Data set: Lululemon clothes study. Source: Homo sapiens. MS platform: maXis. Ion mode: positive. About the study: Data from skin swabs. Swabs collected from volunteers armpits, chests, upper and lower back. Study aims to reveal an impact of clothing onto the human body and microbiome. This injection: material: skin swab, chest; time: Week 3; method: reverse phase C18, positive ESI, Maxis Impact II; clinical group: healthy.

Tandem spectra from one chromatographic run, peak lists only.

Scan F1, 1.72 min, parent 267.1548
{267.1584, 999} {231.0690, 344} {189.1247, 311}
{165.0670, 285} {161.0592, 243} {110.0934, 210}
{249.0924, 210} {179.1032, 185} {249.1459, 185}
{167.1047, 143} {250.0741, 143} {165.9124, 126}
{223.1671, 126}

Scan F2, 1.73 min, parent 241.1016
{241.1031, 999} {131.0851, 190} {141.1295, 177}
{194.0839, 171} {239.0870, 171} {99.0436, 164}
{195.9639, 164} {225.0722, 164} {137.0896, 158}
{181.0408, 158} {225.1470, 152} {181.0944, 145}
{195.0923, 133} {141.0514, 114} {201.0338, 101}
{123.9614, 38}

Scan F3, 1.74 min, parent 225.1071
{225.1074, 999} {207.0874, 396} {209.2481, 360}
{218.9922, 297} {175.0067, 288} {199.1015, 252}
{177.9830, 243} {127.1119, 234} {208.1319, 225}
{153.0906, 207} {180.1015, 207} {209.1646, 171}
{137.0943, 153}

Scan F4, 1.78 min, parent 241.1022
{241.1059, 999} {173.0573, 292} {89.0641, 276}
{225.0753, 268} {101.0635, 235} {164.0733, 203}
{199.0031, 203} {105.0235, 195} {155.0632, 195}
{225.1440, 195} {123.0805, 179} {197.0750, 179}
{178.2010, 154} {205.1974, 154} {223.0601, 138}
{107.1443, 114} {172.0554, 97}

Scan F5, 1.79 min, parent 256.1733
{239.1512, 999} {143.1071, 266} {168.0406, 237}
{241.1175, 237} {133.0831, 229} {176.1070, 200}
{256.1701, 192} {109.0637, 185} {149.1249, 185}
{192.1439, 185} {193.0919, 178} {240.1536, 178}
{153.0906, 163} {181.1587, 163} {238.1918, 141}
{89.0566, 118}

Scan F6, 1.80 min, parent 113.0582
{113.0603, 999} {96.0814, 446}

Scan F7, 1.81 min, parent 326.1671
{309.2374, 999} {145.1008, 733} {238.1948, 710}
{294.0887, 710} {307.1328, 688} {166.0834, 644}
{235.1404, 622} {309.1569, 622} {120.0832, 577}
{195.0923, 577} {263.0850, 577} {253.1541, 555}
{282.1500, 533} {307.1816, 533} {153.0610, 511}
{190.1175, 511} {281.1607, 511} {308.1422, 489}

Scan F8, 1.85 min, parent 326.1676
{326.1708, 999} {156.0790, 186} {324.1170, 135}
{105.0336, 109} {283.0839, 103} {83.0644, 100}
{320.1068, 97} {95.0573, 92} {265.1335, 92}
{109.0761, 89} {143.0760, 89} {197.0748, 89}
{198.1162, 86} {271.1795, 86} {237.1478, 83}
{165.1028, 77} {307.1012, 77} {99.0396, 74}

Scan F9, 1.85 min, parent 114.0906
{114.0910, 999} {113.0619, 268} {114.0547, 197}

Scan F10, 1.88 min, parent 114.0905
{114.0914, 999} {113.0945, 372} {113.0340, 281}
{114.0629, 281} {113.0658, 263} {114.0693, 236}

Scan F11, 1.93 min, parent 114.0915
{114.0929, 999} {97.0646, 365} {96.0793, 191}
{83.0516, 130}

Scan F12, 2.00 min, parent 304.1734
{113.0597, 999} {281.0299, 243} {183.0826, 237}
{298.1284, 237} {123.0802, 218} {257.0340, 205}
{287.1692, 205} {268.1476, 199} {95.0494, 192}
{176.9877, 192} {243.0939, 192} {251.8056, 186}
{269.2085, 186} {257.0692, 173} {185.0766, 166}
{269.1366, 160} {277.1407, 154} {280.0759, 147}

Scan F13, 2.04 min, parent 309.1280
{309.1288, 999} {121.0396, 81} {296.0696, 67}
{97.1011, 59} {122.0289, 59} {283.0273, 57}
{293.1198, 55} {279.0843, 49} {223.0959, 47}
{231.1510, 44} {251.0073, 44} {292.0739, 44}
{202.9983, 42} {290.1576, 38} {293.1641, 38}
{236.0759, 34} {292.0331, 32} {290.1847, 30}

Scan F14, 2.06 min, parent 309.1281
{309.1308, 999} {121.0410, 44} {229.1510, 44}
{195.9752, 42} {193.1446, 40} {203.0636, 40}
{139.0483, 39} {196.9801, 39} {215.0494, 39}
{264.0389, 39} {291.0980, 39} {293.2085, 39}
{242.9921, 37} {291.1323, 37} {291.1898, 37}
{175.1069, 34} {291.0369, 34} {197.0779, 32}

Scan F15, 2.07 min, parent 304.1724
{113.0599, 999} {137.0595, 793} {286.1450, 246}
{167.0715, 240} {267.1090, 220} {114.0633, 213}
{226.0684, 206} {291.0607, 206} {176.0833, 193}
{245.0983, 186} {153.1005, 180} {261.1088, 180}
{152.0625, 173} {264.0874, 173} {106.0526, 160}
{138.0661, 160} {198.9302, 160} {211.1452, 153}

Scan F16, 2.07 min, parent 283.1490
{283.1517, 999} {113.0609, 362} {265.1338, 299}
{170.1435, 230} {242.0710, 230} {87.0460, 212}
{216.1313, 201} {257.1146, 195} {166.0639, 190}
{151.1160, 178} {224.0965, 172} {265.0365, 166}
{119.0706, 161} {165.0846, 161} {203.0692, 161}
{247.2418, 161} {263.1724, 155} {85.0215, 149}

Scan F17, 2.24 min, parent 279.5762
{263.1026, 999} {268.0728, 240} {221.0982, 232}
{261.1277, 225} {264.1031, 225} {193.0474, 217}
{259.0657, 217} {157.0807, 209} {262.1069, 209}
{113.0589, 201} {221.0722, 201} {139.0387, 194}
{245.0917, 194} {170.0471, 186} {218.1440, 186}
{264.1549, 186} {227.0212, 178} {263.1531, 178}

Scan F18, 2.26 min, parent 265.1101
{265.1066, 999} {219.0216, 547} {139.0834, 520}
{169.0852, 410} {113.0637, 397} {129.1021, 397}
{186.0753, 397} {102.0951, 383} {100.0888, 370}
{249.1390, 370} {175.1279, 356} {249.0171, 356}
{217.0485, 342} {247.1383, 329} {249.1114, 315}
{139.0482, 287} {188.9824, 274} {163.0977, 246}

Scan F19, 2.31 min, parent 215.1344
{215.1376, 999} {125.0966, 184} {136.9261, 152}
{197.1611, 147} {197.0716, 142} {171.1314, 131}
{198.1410, 116} {85.0396, 105} {155.1049, 105}
{154.1243, 100} {155.0628, 95} {90.0684, 74}
{181.1126, 53}

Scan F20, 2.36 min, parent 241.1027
{241.1033, 999} {197.1243, 782} {132.1021, 613}
{86.0935, 368} {165.0568, 349} {99.0436, 339}
{207.1017, 302} {178.0362, 292} {230.0713, 292}
{123.0849, 283} {95.0574, 273} {143.1071, 273}
{127.0356, 255} {177.0464, 255} {225.1242, 255}
{197.1002, 236} {207.1359, 236} {223.1048, 236}

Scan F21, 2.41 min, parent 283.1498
{283.1477, 999} {265.1816, 280} {249.0793, 235}
{277.0361, 235} {129.0928, 216} {249.1482, 216}
{265.1442, 197} {265.2497, 191} {191.1013, 178}
{266.1781, 178} {259.0076, 172} {281.1500, 159}
{93.1004, 153} {114.0630, 153} {237.1105, 153}
{267.1049, 146} {173.0857, 140} {183.0959, 140}

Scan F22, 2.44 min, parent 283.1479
{168.0725, 999} {265.1434, 947} {136.0727, 922}
{156.1166, 794} {265.1679, 768} {121.0835, 717}
{277.0323, 717} {265.2540, 640} {121.1046, 615}
{169.0802, 615} {214.1131, 615} {145.0411, 589}
{151.0378, 589} {183.0993, 589} {157.1260, 563}
{195.0925, 538} {281.1535, 538} {189.0949, 512}

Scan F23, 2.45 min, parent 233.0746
{101.0596, 999} {192.0696, 767} {217.1456, 589}
{207.0790, 571} {162.1253, 553} {197.1172, 535}
{215.1284, 500} {222.0800, 500} {151.0525, 482}
{209.0439, 464} {154.1200, 410} {189.1250, 375}
{213.0188, 375} {215.0755, 375} {216.0611, 285}
{157.0861, 250}

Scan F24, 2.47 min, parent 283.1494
{283.1525, 999} {265.1428, 280} {251.1687, 117}
{191.0664, 95} {149.1009, 92} {154.0237, 92}
{123.0807, 87} {182.0554, 84} {115.0717, 81}
{162.0848, 81} {203.1149, 81} {157.0862, 79}
{165.0930, 79} {267.1257, 76} {95.0847, 73}
{151.0379, 73} {229.1212, 73} {240.1572, 73}

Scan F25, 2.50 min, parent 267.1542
{267.1562, 999} {249.1100, 342} {191.1074, 326}
{201.1045, 191} {232.0936, 174} {250.1153, 174}
{233.1172, 168} {254.1724, 163} {188.0774, 157}
{119.0836, 152} {207.0932, 152} {167.1101, 146}
{252.1572, 146} {97.0658, 135} {247.2230, 135}
{177.0518, 129} {227.1416, 129} {248.1350, 129}

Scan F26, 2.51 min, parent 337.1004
{337.1040, 999} {171.1109, 230} {318.1860, 202}
{166.0818, 174} {313.9233, 169} {326.1462, 164}
{255.0303, 150} {86.0973, 145} {167.0714, 141}
{193.1058, 141} {223.0988, 141} {261.1344, 136}
{271.1371, 136} {318.1570, 127} {320.1021, 122}
{335.1357, 122} {223.0572, 117} {247.1164, 117}

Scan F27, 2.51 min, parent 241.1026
{241.1032, 999} {207.1424, 394} {225.1102, 340}
{119.0923, 303} {107.0887, 257} {114.0909, 257}
{143.1129, 257} {226.1312, 227} {127.1096, 204}
{215.8970, 204} {109.1012, 189} {226.0115, 189}
{197.0890, 182} {217.0750, 182} {141.0917, 174}
{149.0957, 174} {223.1301, 174} {205.1176, 159}

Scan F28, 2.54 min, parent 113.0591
{113.0599, 999} {113.0874, 192}

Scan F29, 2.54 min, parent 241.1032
{241.1049, 999} {121.0978, 369} {141.0940, 261}
{99.0426, 254} {195.0741, 254} {195.1367, 254}
{101.0594, 246} {223.0936, 246} {143.1023, 230}
{223.1362, 230} {225.0961, 215} {121.0672, 207}
{165.1310, 207} {179.1074, 207} {125.0991, 200}
{207.1393, 192} {116.0734, 184} {147.0770, 169}

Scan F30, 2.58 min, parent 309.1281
{309.1295, 999} {160.8321, 193} {307.1565, 109}
{173.1571, 86} {263.1499, 84} {265.1469, 74}
{128.0410, 71} {239.0011, 71} {248.1320, 71}
{189.0922, 69} {121.0367, 64} {192.0779, 61}
{195.0230, 61} {204.1122, 61} {117.0906, 58}
{141.0942, 58} {197.0892, 58} {192.1414, 53}

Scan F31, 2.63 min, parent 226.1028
{226.1018, 999} {149.0956, 512} {127.0764, 455}
{123.1165, 430} {209.1494, 382} {173.1279, 341}
{85.0288, 309} {135.1194, 309} {123.0848, 284}
{167.0970, 276} {207.1397, 260} {113.0594, 252}
{190.1339, 252} {207.0643, 252} {113.0192, 244}
{137.0569, 244} {177.0675, 244} {149.0518, 235}

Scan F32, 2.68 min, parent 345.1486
{345.1516, 999} {86.0947, 148} {163.0837, 148}
{143.0903, 140} {136.0632, 132} {186.0589, 129}
{193.0425, 129} {199.0957, 129} {245.2352, 129}
{181.0541, 125} {132.0925, 121} {113.0604, 117}
{194.0505, 114} {343.2648, 114} {114.9646, 110}
{227.1054, 110} {239.1362, 110} {100.0490, 106}

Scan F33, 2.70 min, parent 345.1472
{345.1493, 999} {211.0747, 916} {291.1056, 274}
{183.1007, 235} {328.1282, 229} {237.0965, 223}
{96.0500, 216} {213.0879, 216} {265.1494, 216}
{343.2386, 210} {235.0607, 204} {261.0993, 204}
{209.0605, 191} {217.1039, 191} {223.1490, 191}
{236.0815, 191} {277.1873, 191} {317.1312, 191}

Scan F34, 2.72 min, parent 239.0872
{239.0878, 999} {152.0328, 103} {219.0598, 89}
{143.0903, 80} {205.0832, 72} {85.1041, 68}
{199.0937, 61} {135.0638, 59} {205.1202, 59}
{223.1373, 59} {164.1624, 56} {109.0615, 51}
{221.1516, 51} {135.1309, 49} {143.0355, 49}
{145.0504, 47} {163.0747, 40} {191.0934, 40}

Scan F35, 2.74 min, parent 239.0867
{239.0890, 999} {163.0721, 103} {220.1055, 70}
{101.0574, 41} {117.0882, 37} {139.0809, 34}
{197.0832, 33} {133.0853, 32} {154.1197, 32}
{221.1010, 32} {109.0615, 31} {153.0609, 31}
{190.0927, 31} {201.0873, 28} {219.0774, 28}
{231.7718, 28} {133.1083, 27} {119.0878, 25}

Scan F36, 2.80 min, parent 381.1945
{364.1542, 999} {363.1566, 833} {267.1542, 782}
{334.2845, 766} {256.9034, 716} {317.2697, 566}
{319.1846, 533} {345.1576, 533} {363.1906, 533}
{165.1257, 516} {320.1352, 516} {251.1237, 500}
{279.1638, 500} {343.3090, 500} {172.1101, 483}
{219.1098, 483} {346.1487, 483} {280.1696, 466}

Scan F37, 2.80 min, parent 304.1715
{113.0602, 999} {287.1628, 329} {114.0640, 287}
{161.1350, 267} {113.0434, 219} {268.1656, 212}
{155.0754, 198} {220.1044, 198} {251.1080, 198}
{302.2104, 192} {208.0771, 185} {215.0957, 185}
{175.1145, 178} {226.0800, 178} {284.1335, 178}
{289.0726, 178} {136.0585, 171} {229.1175, 171}

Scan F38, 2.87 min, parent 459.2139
{241.1040, 999} {181.0472, 656} {242.1094, 467}
{151.0374, 306} {165.0899, 299} {380.1326, 284}
{159.0662, 262} {157.1181, 248} {400.9962, 233}
{162.0463, 226} {373.1357, 226} {391.9514, 226}
{145.0503, 219} {307.0975, 219} {158.0732, 211}
{241.1399, 211} {284.1637, 211} {449.2060, 204}

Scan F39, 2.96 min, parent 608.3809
{608.3896, 999} {267.1555, 660} {177.1153, 513}
{591.3547, 443} {133.0852, 408} {195.0672, 365}
{312.0137, 295} {367.2245, 269} {266.1658, 261}
{295.1228, 261} {365.0443, 261} {403.2169, 261}
{428.1112, 261} {197.0778, 252} {335.0134, 252}
{415.0879, 252} {467.2681, 252} {151.0743, 235}

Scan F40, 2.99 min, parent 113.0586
{113.0613, 999} {112.0727, 159} {113.0191, 148}
{113.0975, 119}

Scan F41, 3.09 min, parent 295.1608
{295.1652, 999} {139.0510, 174} {177.0657, 104}
{133.1037, 56} {139.1103, 52} {277.1808, 48}
{213.0939, 45} {98.9750, 43} {115.0756, 43}
{141.0891, 43} {249.1628, 43} {151.1122, 41}
{177.0091, 41} {211.1998, 39} {226.8412, 38}
{258.1562, 38} {233.1624, 35} {121.0404, 34}

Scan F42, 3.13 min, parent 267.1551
{267.1579, 999} {209.1193, 237} {137.0964, 184}
{85.0654, 150} {207.0240, 143} {231.1404, 128}
{179.1430, 120} {191.1077, 113} {101.0613, 109}
{141.0901, 109} {193.0611, 105} {123.0801, 101}
{191.0927, 101} {251.0795, 101} {193.1580, 94}
{197.1194, 94} {207.1417, 94} {167.0939, 90}

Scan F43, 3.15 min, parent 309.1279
{309.1311, 999} {307.1490, 448} {105.0620, 91}
{246.2401, 91} {151.0764, 85} {99.0494, 71}
{165.1256, 71} {233.1135, 71} {121.1042, 69}
{259.0591, 67} {293.1647, 67} {293.2247, 67}
{151.1107, 62} {211.0954, 62} {255.0317, 62}
{121.0385, 60} {191.1042, 60} {291.2196, 58}

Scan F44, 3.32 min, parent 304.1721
{113.0602, 999} {137.0568, 283} {224.1379, 216}
{287.1488, 216} {285.2188, 205} {184.1379, 189}
{203.0264, 183} {285.1719, 172} {267.1951, 166}
{268.9768, 166} {95.0495, 161} {277.1112, 161}
{273.1013, 155} {131.0781, 150} {161.0819, 150}
{279.1272, 144} {85.0269, 139} {138.0986, 139}

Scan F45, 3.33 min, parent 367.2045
{367.2089, 999} {365.1955, 218} {251.1255, 209}
{105.0315, 182} {96.0539, 173} {157.0882, 173}
{304.2426, 164} {350.2065, 159} {149.0956, 141}
{256.1411, 141} {183.1340, 136} {243.2122, 136}
{291.2212, 136} {352.1808, 136} {310.1754, 127}
{117.0890, 123} {193.0779, 123} {199.0198, 123}

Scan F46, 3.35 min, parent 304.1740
{113.0578, 999} {287.1528, 422} {115.0565, 276}
{143.1046, 276} {181.0809, 267} {270.1835, 267}
{188.0855, 258} {260.9831, 258} {205.0690, 250}
{161.0820, 241} {192.1079, 241} {215.0959, 233}
{245.1261, 233} {227.1655, 224} {123.0804, 198}
{171.1006, 198} {203.0435, 198} {143.0475, 190}

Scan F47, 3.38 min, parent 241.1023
{241.1047, 999} {181.0890, 151} {166.0920, 134}
{205.1175, 124} {212.0778, 115} {223.0949, 115}
{99.0357, 108} {101.0654, 108} {97.0657, 95}
{163.1078, 95} {235.0579, 92} {165.0593, 88}
{199.0593, 79} {179.0180, 75} {205.0148, 72}
{205.0833, 72} {225.0991, 65} {177.1391, 56}

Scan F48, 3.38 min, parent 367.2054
{367.2080, 999} {251.1269, 470} {365.1859, 434}
{293.1345, 257} {349.1961, 221} {356.1462, 213}
{309.1696, 174} {165.1259, 166} {279.1573, 166}
{297.1086, 154} {237.1019, 146} {252.1380, 138}
{99.0436, 134} {247.0850, 134} {289.1507, 134}
{292.1555, 134} {350.2366, 134} {115.1206, 126}

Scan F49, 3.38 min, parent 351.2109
{351.2144, 999} {235.0905, 154} {335.1858, 118}
{319.9502, 94} {167.1048, 79} {349.1920, 79}
{163.0748, 77} {252.0653, 77} {295.0799, 74}
{333.2034, 74} {159.0965, 67} {183.1059, 65}
{303.1218, 65} {307.1153, 65} {307.1711, 65}
{325.0321, 65} {205.1175, 62} {207.1389, 62}

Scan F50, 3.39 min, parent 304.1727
{113.0605, 999} {184.0867, 238} {113.0976, 214}
{294.0989, 208} {191.1403, 202} {215.1134, 190}
{190.1669, 178} {107.1195, 172} {132.0261, 172}
{198.0406, 166} {105.0785, 155} {127.1096, 155}
{183.0290, 155} {257.0792, 149} {288.1391, 149}
{289.1541, 137} {251.1113, 131} {287.1528, 131}

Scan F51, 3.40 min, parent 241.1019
{241.1048, 999} {99.0415, 203} {131.0689, 174}
{184.9873, 137} {223.1341, 137} {123.1178, 132}
{143.1044, 127} {129.0567, 122} {207.1264, 122}
{187.1169, 118} {117.0515, 108} {181.0431, 108}
{163.1381, 99} {205.1229, 85} {202.7822, 47}

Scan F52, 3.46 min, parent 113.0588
{113.0602, 999} {103.9830, 200} {95.0222, 122}

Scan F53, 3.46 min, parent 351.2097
{351.2115, 999} {275.1288, 178} {113.0614, 169}
{349.2019, 169} {270.0980, 164} {334.1749, 155}
{313.0024, 150} {99.0494, 146} {217.0686, 146}
{293.1389, 146} {349.1523, 146} {111.0377, 141}
{188.1015, 141} {173.1565, 132} {167.1071, 119}
{315.1270, 114} {239.1635, 110} {283.1137, 110}

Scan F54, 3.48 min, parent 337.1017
{337.1035, 999} {335.1824, 384} {309.1776, 330}
{265.1658, 277} {323.1354, 277} {176.0513, 268}
{199.9931, 268} {210.0784, 268} {285.1684, 268}
{178.0573, 259} {221.1249, 259} {193.0724, 250}
{161.0946, 241} {292.2131, 241} {321.1717, 241}
{207.0414, 232} {157.0832, 223} {211.1535, 214}

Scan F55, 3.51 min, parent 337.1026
{337.1029, 999} {335.1858, 325} {299.1682, 219}
{276.1839, 201} {316.0932, 201} {203.0860, 195}
{257.2068, 195} {299.9988, 195} {324.1099, 165}
{101.0694, 154} {192.1051, 154} {210.0640, 154}
{275.0829, 154} {319.2167, 154} {135.1147, 148}
{248.1410, 148} {91.0540, 142} {145.0911, 142}

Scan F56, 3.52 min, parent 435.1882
{435.1919, 999} {107.0484, 244} {121.0360, 233}
{417.1833, 166} {418.1844, 140} {112.0810, 101}
{133.0737, 95} {191.1070, 95} {121.0692, 93}
{275.2511, 93} {417.2486, 93} {245.1365, 87}
{333.1965, 87} {319.1382, 81} {394.9850, 81}
{183.0988, 79} {253.1728, 79} {133.1013, 76}

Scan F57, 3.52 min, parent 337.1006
{337.1048, 999} {176.0724, 140} {229.1927, 122}
{149.0955, 115} {225.0600, 115} {289.1605, 115}
{293.2078, 115} {237.1077, 112} {247.1254, 112}
{329.1773, 112} {335.1799, 112} {165.0924, 108}
{194.0253, 108} {159.1264, 101} {191.0658, 98}
{224.0811, 98} {259.1105, 98} {318.0362, 98}

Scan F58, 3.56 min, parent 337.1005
{263.1330, 999} {172.0656, 915} {169.1212, 888}
{327.1895, 888} {138.0517, 860} {177.0912, 832}
{161.0970, 749} {205.1030, 749} {226.1817, 749}
{242.1480, 749} {335.2061, 749} {165.0924, 693}
{225.1018, 693} {335.1787, 693} {212.0862, 666}
{203.1057, 638} {248.1690, 638} {257.1044, 638}

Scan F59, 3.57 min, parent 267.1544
{267.1569, 999} {247.0996, 244} {137.0919, 231}
{123.0407, 225} {189.1084, 206} {204.0806, 206}
{191.0688, 194} {91.0560, 187} {249.1467, 181}
{151.0743, 175} {219.0923, 175} {231.1418, 169}
{249.1837, 169} {227.1595, 162} {121.0562, 156}
{109.0990, 150} {157.0908, 150} {250.1447, 150}

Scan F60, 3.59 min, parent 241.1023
{241.1060, 999} {181.1248, 91} {107.0867, 80}
{153.0858, 77} {201.0933, 74} {213.1496, 74}
{205.1006, 66} {212.1622, 61} {137.0968, 58}
{165.0979, 58} {221.0424, 47} {111.0779, 28}

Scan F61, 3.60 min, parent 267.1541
{267.1569, 999} {178.1028, 393} {109.1012, 307}
{135.1018, 299} {179.1408, 283} {203.1062, 283}
{105.0685, 252} {166.1256, 244} {225.8141, 236}
{167.0098, 228} {247.0853, 228} {235.1254, 220}
{250.1941, 220} {209.1129, 212} {167.1050, 205}
{231.1425, 205} {131.0966, 197} {205.1377, 189}

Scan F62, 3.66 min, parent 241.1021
{241.1029, 999} {163.0642, 131} {165.0691, 131}
{226.1066, 99} {169.0951, 97} {143.1043, 92}
{101.0612, 89} {152.0668, 81} {167.0580, 81}
{174.9825, 81} {123.0801, 78} {133.1035, 76}
{167.1121, 76} {164.1162, 73} {205.1227, 65}
{179.1455, 63} {110.0681, 52} {193.1190, 52}

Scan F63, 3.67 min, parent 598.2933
{598.2975, 999} {184.0728, 985} {525.7269, 335}
{295.1544, 287} {423.2043, 260} {104.1068, 253}
{371.1880, 246} {595.3540, 246} {140.0335, 240}
{242.1074, 240} {185.0723, 233} {596.3497, 233}
{463.2728, 226} {552.3430, 219} {556.1547, 219}
{438.1314, 212} {519.1948, 212} {95.0843, 205}

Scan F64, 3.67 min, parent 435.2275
{435.2322, 999} {433.1560, 518} {167.0670, 392}
{132.0555, 384} {311.1024, 366} {118.0749, 330}
{265.1079, 330} {389.2389, 330} {182.0572, 312}
{236.0873, 312} {403.1239, 312} {181.0477, 303}
{94.0636, 285} {234.0691, 285} {228.1264, 277}
{359.0526, 277} {380.2236, 277} {424.1512, 277}

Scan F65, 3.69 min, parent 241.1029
{241.1030, 999} {227.1326, 214} {155.0955, 189}
{219.0954, 173} {173.1255, 168} {197.1170, 158}
{139.1117, 153} {109.0617, 148} {191.1365, 143}
{107.0846, 127} {183.0857, 127} {209.1542, 127}
{142.1226, 122} {207.1301, 122} {175.9670, 117}
{231.1116, 117} {181.1615, 107} {223.0335, 107}

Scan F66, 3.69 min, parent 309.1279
{309.1306, 999} {290.2122, 153} {262.2224, 127}
{293.2107, 95} {209.1099, 84} {292.2159, 84}
{300.1648, 80} {195.1396, 73} {285.9529, 73}
{291.1902, 73} {307.1539, 69} {116.0134, 62}
{117.0927, 62} {136.1121, 62} {147.1230, 62}
{227.1015, 60} {251.1620, 60} {240.1167, 55}

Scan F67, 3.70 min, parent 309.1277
{309.1306, 999} {307.1930, 74} {293.2160, 71}
{291.1985, 63} {290.2050, 61} {245.1920, 53}
{291.1606, 49} {158.1261, 47} {181.1240, 46}
{229.1149, 44} {281.1777, 44} {133.0580, 43}
{179.1313, 43} {189.1360, 41} {190.0848, 41}
{191.1089, 41} {257.1849, 41} {127.0648, 40}

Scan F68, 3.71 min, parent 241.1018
{241.1030, 999} {209.1504, 281} {229.1149, 235}
{117.0540, 218} {197.1059, 190} {191.1429, 184}
{145.0986, 178} {203.0665, 178} {99.0457, 166}
{200.2103, 161} {187.1120, 155} {209.1187, 155}
{225.1242, 155} {237.0930, 155} {223.1020, 149}
{228.9913, 138} {172.9920, 126} {186.0972, 126}

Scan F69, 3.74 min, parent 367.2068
{195.0979, 999} {367.2116, 896} {99.0423, 250}
{289.0964, 250} {365.1902, 250} {353.1981, 219}
{241.1173, 195} {250.1118, 195} {88.0446, 189}
{183.0424, 189} {225.1139, 189} {324.9457, 189}
{167.1176, 183} {175.1330, 171} {213.1114, 171}
{193.1222, 165} {183.1069, 158} {307.1395, 158}

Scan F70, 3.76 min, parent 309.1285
{309.1302, 999} {293.2167, 120} {127.1092, 91}
{161.1144, 77} {181.0965, 77} {149.9597, 69}
{277.1825, 69} {95.0512, 62} {109.0696, 62}
{113.0612, 62} {211.1678, 62} {291.1508, 62}
{245.1629, 60} {253.1185, 60} {135.0658, 58}
{247.0780, 58} {105.0701, 56} {127.0688, 54}

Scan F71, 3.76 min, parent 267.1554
{267.1532, 999} {149.1317, 289} {226.0765, 280}
{249.1500, 272} {187.0866, 263} {123.1265, 254}
{183.0985, 254} {233.2014, 245} {249.0132, 245}
{249.3087, 237} {191.0985, 210} {191.1453, 202}
{207.1297, 202} {232.1625, 202} {125.0609, 193}
{161.0992, 166} {166.0941, 149} {173.0777, 149}

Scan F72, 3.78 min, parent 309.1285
{309.1313, 999} {151.1010, 96} {125.0589, 81}
{291.1024, 75} {291.1230, 73} {257.1843, 70}
{307.1547, 70} {149.1320, 68} {211.1674, 68}
{290.2029, 65} {291.2049, 65} {145.1006, 63}
{147.0816, 63} {190.0569, 63} {247.0534, 63}
{247.1442, 60} {121.0999, 58} {215.1424, 53}

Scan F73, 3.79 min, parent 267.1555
{267.1535, 999} {207.1387, 491} {265.0846, 394}
{183.1016, 342} {135.1077, 280} {93.0698, 272}
{165.0898, 272} {105.0723, 263} {189.1247, 263}
{249.1111, 237} {133.9735, 219} {152.0720, 219}
{139.1114, 210} {193.0612, 210} {127.0735, 202}
{161.1273, 193} {249.0577, 193} {249.1441, 184}

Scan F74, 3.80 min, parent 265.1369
{265.1396, 999} {152.0599, 372} {244.0238, 363}
{167.0508, 318} {180.0267, 318} {113.0595, 281}
{225.1440, 281} {207.0587, 272} {161.1326, 254}
{175.0857, 245} {244.0704, 236} {183.1045, 227}
{207.0989, 227} {249.2278, 227} {193.1251, 218}
{187.1499, 209} {204.1590, 209} {231.1207, 209}
